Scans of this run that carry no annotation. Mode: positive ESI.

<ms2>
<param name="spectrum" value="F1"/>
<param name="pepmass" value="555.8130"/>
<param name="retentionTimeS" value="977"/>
<MZ>237.111 273.052 323.240 327.100 461.354 462.305 519.401 520.363 521.396 528.305</MZ>
<h>465 330 278 440 1608 454 10000 3088 789 510</h>
</ms2>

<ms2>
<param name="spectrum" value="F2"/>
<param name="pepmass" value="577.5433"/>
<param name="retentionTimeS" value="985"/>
<MZ>237.117 253.080 254.165 295.134 296.234 506.279 533.199 535.355 536.445 559.302</MZ>
<h>1000 2047 550 5039 444 371 1057 10000 2678 720</h>
</ms2>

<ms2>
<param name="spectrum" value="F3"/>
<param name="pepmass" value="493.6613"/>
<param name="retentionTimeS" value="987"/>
<MZ>269.075 270.147 350.347 381.237 382.226 383.210 419.188 447.341 448.389 473.988</MZ>
<h>1357 216 216 10000 2115 312 187 359 310 198</h>
</ms2>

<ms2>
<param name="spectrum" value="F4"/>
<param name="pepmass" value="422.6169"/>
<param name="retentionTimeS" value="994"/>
<MZ>134.118 135.105 148.067 195.061 296.164 322.211 336.251 337.261 338.254 350.314</MZ>
<h>5205 1132 957 1043 1418 1023 10000 4897 1377 1272</h>
</ms2>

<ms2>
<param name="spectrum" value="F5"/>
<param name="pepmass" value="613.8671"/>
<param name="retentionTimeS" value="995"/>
<MZ>237.053 295.133 331.061 415.300 519.385 520.403 521.361 577.415 578.393 579.418</MZ>
<h>212 330 177 186 3074 1174 217 10000 2693 529</h>
</ms2>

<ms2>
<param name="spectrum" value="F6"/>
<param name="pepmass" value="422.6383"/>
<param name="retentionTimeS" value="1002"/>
<MZ>134.111 135.061 148.110 296.197 322.254 336.245 337.245 338.230 350.266 351.255</MZ>
<h>2668 299 1014 914 963 10000 3601 680 689 383</h>
</ms2>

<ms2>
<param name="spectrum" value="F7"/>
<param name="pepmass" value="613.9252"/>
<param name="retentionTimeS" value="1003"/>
<MZ>237.046 295.208 331.126 519.434 520.402 521.357 577.424 578.388 579.368 580.337</MZ>
<h>247 599 477 2888 953 189 10000 3796 695 185</h>
</ms2>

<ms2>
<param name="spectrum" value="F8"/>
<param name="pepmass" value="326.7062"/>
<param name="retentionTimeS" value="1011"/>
<MZ>140.865 158.846 169.022 172.151 184.233 186.220 239.209 283.275 292.178 309.272</MZ>
<h>122 130 171 114 496 10000 114 103 209 107</h>
</ms2>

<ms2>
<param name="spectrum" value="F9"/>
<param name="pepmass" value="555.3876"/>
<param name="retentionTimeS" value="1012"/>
<MZ>297.198 311.117 327.149 371.159 423.106 468.221 511.142 511.343 528.316 537.326</MZ>
<h>3201 3096 10000 7881 4727 4236 4326 3694 6660 4983</h>
</ms2>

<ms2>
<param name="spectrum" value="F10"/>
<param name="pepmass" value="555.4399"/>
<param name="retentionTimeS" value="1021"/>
<MZ>327.141 371.161 377.286 386.804 414.136 449.141 493.179 511.159 528.249 537.353</MZ>
<h>3728 8774 5034 2344 3569 2384 2428 10000 3647 4543</h>
</ms2>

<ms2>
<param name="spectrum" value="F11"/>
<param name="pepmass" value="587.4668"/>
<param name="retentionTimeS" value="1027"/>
<MZ>269.219 335.085 393.147 474.315 475.473 530.292 531.309 543.351 568.353 571.374</MZ>
<h>2754 3921 2810 9819 3767 10000 4617 3213 5723 4360</h>
</ms2>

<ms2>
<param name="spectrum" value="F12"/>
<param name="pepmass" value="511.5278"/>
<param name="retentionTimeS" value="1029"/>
<MZ>256.231 283.187 284.184 327.104 465.368 467.222 492.442 493.266 494.437 495.245</MZ>
<h>2488 10000 3384 7090 4939 2878 3457 3015 2374 7622</h>
</ms2>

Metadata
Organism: Fungi
Mass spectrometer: amaZon X
Preparation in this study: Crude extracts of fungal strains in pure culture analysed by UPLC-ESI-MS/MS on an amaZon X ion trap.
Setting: root endosphere isolate
Material: crude extract of pure fungal culture
Method: UPLC-ESI-MS/MS, amaZon X
Project: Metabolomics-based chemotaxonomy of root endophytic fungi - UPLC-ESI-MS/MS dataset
